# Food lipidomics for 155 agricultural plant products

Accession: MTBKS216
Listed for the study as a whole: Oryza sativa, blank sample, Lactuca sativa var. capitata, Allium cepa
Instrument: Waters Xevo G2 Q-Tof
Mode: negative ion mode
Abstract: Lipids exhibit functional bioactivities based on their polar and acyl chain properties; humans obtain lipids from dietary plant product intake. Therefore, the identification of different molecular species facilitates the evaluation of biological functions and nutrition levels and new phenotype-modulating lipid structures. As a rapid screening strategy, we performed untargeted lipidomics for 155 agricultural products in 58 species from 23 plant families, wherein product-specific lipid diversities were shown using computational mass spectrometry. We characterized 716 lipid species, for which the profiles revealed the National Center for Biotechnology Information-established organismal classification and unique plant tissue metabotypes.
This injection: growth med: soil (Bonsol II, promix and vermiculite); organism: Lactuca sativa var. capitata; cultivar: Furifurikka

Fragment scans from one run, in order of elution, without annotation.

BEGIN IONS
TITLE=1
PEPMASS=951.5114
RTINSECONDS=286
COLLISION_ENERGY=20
951.515 100
907.516 7
906.500 3
905.512 13
782.575 1
629.244 1
629.199 2
628.224 3
628.180 4
627.213 6
626.211 10
603.444 4
596.182 1
570.204 3
569.201 2
567.191 1
558.798 1
557.184 11
556.525 4
556.192 20
555.188 38
554.180 12
551.156 2
542.169 2
541.165 8
540.168 21
467.077 2
431.169 2
END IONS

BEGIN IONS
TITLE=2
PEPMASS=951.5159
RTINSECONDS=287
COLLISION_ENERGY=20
951.513 100
907.490 4
906.517 7
905.512 7
628.224 5
627.205 11
626.222 3
626.174 6
585.484 1
570.209 1
569.203 2
568.606 3
568.225 2
568.182 2
557.197 3
556.270 2
556.190 23
555.191 44
554.182 12
553.176 3
551.214 2
542.154 5
541.168 7
540.171 20
497.178 2
482.138 3
401.052 1
324.359 1
END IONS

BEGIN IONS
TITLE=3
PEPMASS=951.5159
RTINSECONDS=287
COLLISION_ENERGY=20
951.515 100
936.497 2
907.489 2
906.540 3
906.504 7
905.513 11
630.209 4
627.209 11
626.211 6
568.193 2
557.191 7
556.215 4
556.187 14
555.192 38
554.173 16
553.169 2
551.192 3
542.189 2
542.147 2
541.196 5
541.176 12
540.209 2
540.163 28
522.201 2
497.194 2
366.279 3
273.942 2
176.834 2
END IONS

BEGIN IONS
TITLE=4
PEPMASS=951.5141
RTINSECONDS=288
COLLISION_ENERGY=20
951.517 100
907.517 3
906.505 3
905.613 1
905.513 9
836.629 1
628.210 2
627.225 2
627.181 4
626.214 5
596.182 4
595.149 2
571.191 2
568.179 5
567.195 2
557.187 5
556.199 9
555.240 4
555.181 30
554.169 15
551.177 2
543.188 2
542.161 2
541.161 3
540.163 13
537.179 2
497.179 5
496.188 1
END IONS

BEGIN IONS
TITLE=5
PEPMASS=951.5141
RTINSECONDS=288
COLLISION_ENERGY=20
951.502 100
907.535 4
906.523 7
905.518 13
892.054 2
868.576 2
847.712 3
703.999 2
668.176 2
628.211 6
627.207 3
626.180 5
580.836 2
570.208 2
556.184 27
555.198 12
555.170 20
554.367 2
554.191 4
553.183 6
541.158 5
540.168 6
526.207 2
523.163 2
516.682 2
502.816 2
497.178 2
481.149 2
END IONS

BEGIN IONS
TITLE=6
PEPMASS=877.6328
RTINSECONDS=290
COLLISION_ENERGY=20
877.641 100
843.679 6
841.637 91
841.326 5
840.886 5
840.665 71
840.627 30
814.679 7
814.622 6
679.617 10
678.586 6
437.374 29
437.054 5
436.382 28
381.333 5
335.320 5
281.244 7
197.971 32
143.037 14
119.038 5
119.025 5
113.027 5
END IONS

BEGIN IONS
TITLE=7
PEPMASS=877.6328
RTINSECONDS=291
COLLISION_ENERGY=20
877.639 100
842.680 9
842.571 6
841.668 41
841.562 6
840.663 92
814.667 15
814.624 12
737.663 9
679.597 7
679.555 8
438.391 22
437.385 37
436.372 30
418.371 11
335.322 24
265.224 8
179.059 14
119.034 14
END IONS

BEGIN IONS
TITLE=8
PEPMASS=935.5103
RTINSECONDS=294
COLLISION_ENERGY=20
935.515 100
891.526 2
890.473 2
889.526 8
615.213 2
613.237 6
613.189 1
612.226 7
599.230 1
595.255 1
586.208 1
564.199 1
563.194 4
555.365 1
543.213 7
542.232 4
542.208 8
541.212 20
540.206 12
539.213 2
529.183 1
528.185 2
528.157 2
526.187 13
495.199 1
483.197 2
442.209 2
157.093 2
END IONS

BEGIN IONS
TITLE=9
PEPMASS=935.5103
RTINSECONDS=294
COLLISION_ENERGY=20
935.514 100
891.502 4
890.525 8
889.562 2
889.522 2
668.962 2
616.215 2
614.228 2
613.240 4
612.216 7
612.144 1
569.228 2
543.217 2
543.190 2
542.214 11
541.208 33
540.199 12
539.170 2
537.216 2
528.177 2
527.219 2
527.194 4
526.185 15
526.137 1
494.155 1
483.197 2
482.197 2
328.060 1
END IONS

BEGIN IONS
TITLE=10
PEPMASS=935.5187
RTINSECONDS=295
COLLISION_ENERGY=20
935.520 100
891.530 1
890.511 3
889.532 13
614.256 1
613.228 7
612.224 1
581.207 3
580.206 2
556.361 2
544.198 2
542.206 12
541.213 34
540.213 4
540.177 14
539.196 3
538.608 1
537.204 2
536.213 2
528.171 2
528.140 1
527.195 8
526.189 9
525.181 1
509.178 2
491.897 2
483.221 2
467.177 3
END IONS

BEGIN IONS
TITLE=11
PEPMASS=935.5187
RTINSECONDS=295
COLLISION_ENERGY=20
935.517 100
891.492 4
890.516 6
889.508 10
888.497 2
661.626 2
614.225 5
613.225 9
612.250 7
612.219 7
582.236 2
554.219 3
543.209 7
543.188 3
542.228 3
542.190 3
541.212 26
540.211 5
539.185 3
537.226 2
528.183 3
527.184 4
526.179 19
509.233 2
509.185 3
484.199 2
483.218 8
417.400 2
END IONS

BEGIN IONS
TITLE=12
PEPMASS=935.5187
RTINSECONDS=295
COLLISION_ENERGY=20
935.509 100
920.548 3
912.414 2
891.497 4
890.513 9
889.505 8
632.477 3
614.222 4
613.237 3
613.204 2
612.220 2
596.262 2
581.212 1
563.174 2
543.216 5
542.207 12
541.207 29
541.145 1
540.237 4
540.205 7
538.217 4
535.210 1
528.172 3
527.203 5
526.209 6
526.178 14
509.171 1
483.219 4
END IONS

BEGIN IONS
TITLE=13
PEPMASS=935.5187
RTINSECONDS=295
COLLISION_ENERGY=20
935.512 100
891.533 3
890.513 6
889.509 10
678.816 1
665.562 1
617.218 1
615.169 1
614.235 2
613.216 4
612.226 4
612.195 2
596.226 1
595.228 2
581.192 1
564.180 2
543.201 7
542.207 12
541.309 3
541.213 33
540.212 2
540.187 2
539.179 2
537.782 2
527.187 5
526.190 9
480.156 2
140.032 2
END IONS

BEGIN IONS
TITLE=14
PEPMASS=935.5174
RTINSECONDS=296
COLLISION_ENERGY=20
935.520 100
921.440 2
915.838 2
891.606 1
891.524 6
890.511 14
889.520 15
877.306 1
614.262 3
613.229 11
612.238 3
595.190 1
582.888 1
580.190 1
543.222 10
542.217 13
541.204 29
540.207 6
540.180 2
538.250 1
537.211 2
527.191 8
526.190 8
526.160 2
509.171 2
483.196 2
468.172 2
358.443 1
END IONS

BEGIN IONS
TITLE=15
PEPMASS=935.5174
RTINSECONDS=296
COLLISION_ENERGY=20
935.513 100
900.368 1
891.513 5
890.516 6
889.511 9
617.836 3
615.193 1
614.224 6
613.236 6
612.235 4
580.168 1
543.200 2
542.214 26
541.215 33
540.285 3
540.199 10
539.201 5
539.114 1
538.215 2
537.214 5
536.217 1
529.993 1
527.180 8
526.178 12
509.180 2
497.232 1
495.202 2
462.009 2
END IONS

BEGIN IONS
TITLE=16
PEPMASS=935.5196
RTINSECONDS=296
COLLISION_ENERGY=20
935.517 100
892.543 1
891.525 2
890.515 6
889.518 9
866.128 1
613.238 3
613.200 2
612.211 3
599.215 1
565.336 3
543.215 4
542.214 15
541.214 28
540.199 10
539.193 6
538.238 1
537.207 2
536.193 3
528.209 3
528.172 3
527.222 2
526.175 11
495.187 3
481.176 2
470.166 12
343.988 1
99.912 4
END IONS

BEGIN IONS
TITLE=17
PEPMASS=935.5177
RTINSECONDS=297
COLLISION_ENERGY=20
935.527 100
891.545 4
890.512 7
889.536 6
743.375 4
613.238 5
612.245 4
596.243 2
543.405 2
543.214 9
542.211 21
541.211 53
540.198 9
537.226 2
528.166 1
527.175 3
526.190 20
522.209 1
518.732 2
509.186 1
495.210 1
483.206 3
END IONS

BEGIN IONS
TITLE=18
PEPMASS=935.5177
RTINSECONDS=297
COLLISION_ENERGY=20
935.523 100
912.079 2
892.492 1
891.514 2
890.517 9
889.536 8
845.516 1
614.433 1
613.268 2
612.227 2
583.181 1
564.325 1
555.234 1
544.216 1
543.205 6
542.265 1
542.207 20
541.212 34
540.233 6
539.175 1
538.187 2
528.176 1
527.176 3
526.228 2
526.184 5
330.329 1
306.928 1
280.242 1
END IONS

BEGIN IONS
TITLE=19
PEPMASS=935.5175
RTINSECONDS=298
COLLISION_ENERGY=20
935.514 100
891.512 4
890.542 3
889.515 4
876.437 2
614.222 2
613.256 2
613.236 4
612.235 3
598.245 2
580.195 2
580.063 2
557.221 6
543.202 2
542.411 2
542.212 19
541.218 12
541.189 18
540.202 4
536.205 1
528.215 3
527.183 8
526.223 2
526.179 9
499.303 1
468.155 2
139.013 1
100.043 2
END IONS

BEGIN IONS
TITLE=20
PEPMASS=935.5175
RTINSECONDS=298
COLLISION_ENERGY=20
935.517 100
933.667 2
933.531 3
891.527 6
890.566 5
890.496 2
889.491 18
813.554 2
616.253 2
613.227 15
612.253 2
612.216 3
545.691 7
543.196 2
542.569 11
542.217 30
541.208 32
540.204 11
540.132 5
539.194 3
537.212 2
536.215 2
528.192 3
528.150 2
527.178 8
526.190 13
484.204 2
346.870 3
END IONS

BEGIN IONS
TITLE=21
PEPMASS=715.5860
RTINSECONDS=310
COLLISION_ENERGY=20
280.227 100
END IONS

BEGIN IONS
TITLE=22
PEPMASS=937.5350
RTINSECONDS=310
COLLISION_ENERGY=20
937.534 100
922.038 1
893.534 2
892.524 8
891.528 9
615.241 1
614.231 2
613.235 5
613.197 1
612.481 1
612.221 5
595.202 1
581.208 1
543.221 4
542.214 16
541.210 32
540.269 2
540.201 7
539.201 1
537.219 2
536.211 1
529.185 2
528.181 2
527.195 6
526.187 13
493.471 1
483.203 1
468.179 2
END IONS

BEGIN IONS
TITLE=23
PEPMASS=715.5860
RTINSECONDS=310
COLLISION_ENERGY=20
255.230 100
END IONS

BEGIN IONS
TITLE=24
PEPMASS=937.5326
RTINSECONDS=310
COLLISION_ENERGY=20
937.533 100
893.532 5
892.529 6
891.518 9
614.232 3
613.224 6
612.226 4
563.188 1
544.208 1
543.992 1
543.213 6
542.212 14
541.208 34
540.203 7
539.191 1
537.222 1
528.188 2
527.188 5
526.185 14
509.182 1
497.197 1
483.207 1
468.166 1
END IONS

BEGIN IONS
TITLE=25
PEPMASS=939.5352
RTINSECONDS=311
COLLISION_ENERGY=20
939.536 100
937.535 50
895.549 1
894.537 2
893.537 9
892.536 12
891.521 5
616.229 1
615.230 2
614.229 6
613.227 5
612.217 4
544.221 5
543.208 20
542.211 29
541.210 29
540.202 8
539.201 3
538.840 1
537.221 2
529.189 2
528.191 6
527.192 10
526.189 10
525.164 2
469.177 1
467.171 1
END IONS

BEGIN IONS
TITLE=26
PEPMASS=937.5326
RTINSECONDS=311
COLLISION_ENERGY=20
937.535 100
893.529 3
892.533 6
891.527 7
615.237 1
614.231 3
613.227 5
612.223 5
595.222 1
563.211 1
555.218 1
543.213 6
542.212 14
541.210 31
540.204 8
539.198 2
537.221 1
536.213 1
528.191 3
527.188 6
526.185 14
510.198 1
483.208 2
END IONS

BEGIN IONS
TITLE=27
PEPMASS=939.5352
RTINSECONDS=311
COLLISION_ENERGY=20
939.532 100
937.532 53
894.556 3
894.507 2
893.529 8
892.529 10
891.513 5
615.226 3
614.228 7
613.227 7
612.233 5
564.201 1
544.209 4
543.211 18
542.211 29
541.207 30
540.198 8
539.198 2
538.211 1
536.206 1
529.191 3
528.191 7
527.186 14
526.188 14
523.241 1
484.206 1
468.157 2
467.178 1
END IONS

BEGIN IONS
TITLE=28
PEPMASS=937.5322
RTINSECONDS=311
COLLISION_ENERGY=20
937.531 100
893.531 3
892.532 7
891.525 9
615.222 1
614.233 3
613.228 5
612.221 5
595.219 1
582.201 1
563.189 1
543.211 6
542.212 15
541.208 32
540.201 8
539.191 2
537.214 1
536.202 1
528.184 3
527.188 6
526.184 14
509.183 1
483.204 1
END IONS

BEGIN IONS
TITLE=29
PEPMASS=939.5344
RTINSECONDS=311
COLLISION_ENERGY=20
939.537 100
937.532 52
894.540 3
893.531 7
892.531 15
891.530 5
615.233 3
614.231 6
613.227 9
612.221 5
596.215 1
544.213 4
543.211 16
542.210 31
541.209 30
540.202 9
539.194 2
538.209 2
537.212 1
529.188 2
528.185 9
527.191 13
526.186 14
484.204 1
483.192 1
469.179 1
END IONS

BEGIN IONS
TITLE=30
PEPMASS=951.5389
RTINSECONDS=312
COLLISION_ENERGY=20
951.546 100
934.885 3
892.524 6
892.396 1
891.826 1
891.591 2
891.540 3
834.525 1
614.282 1
613.227 4
612.226 4
564.211 2
555.225 1
543.204 6
542.211 11
541.210 24
540.219 4
540.185 3
537.218 2
528.171 1
527.205 5
526.190 11
485.203 1
483.199 2
469.183 1
376.781 1
270.082 2
174.936 1
END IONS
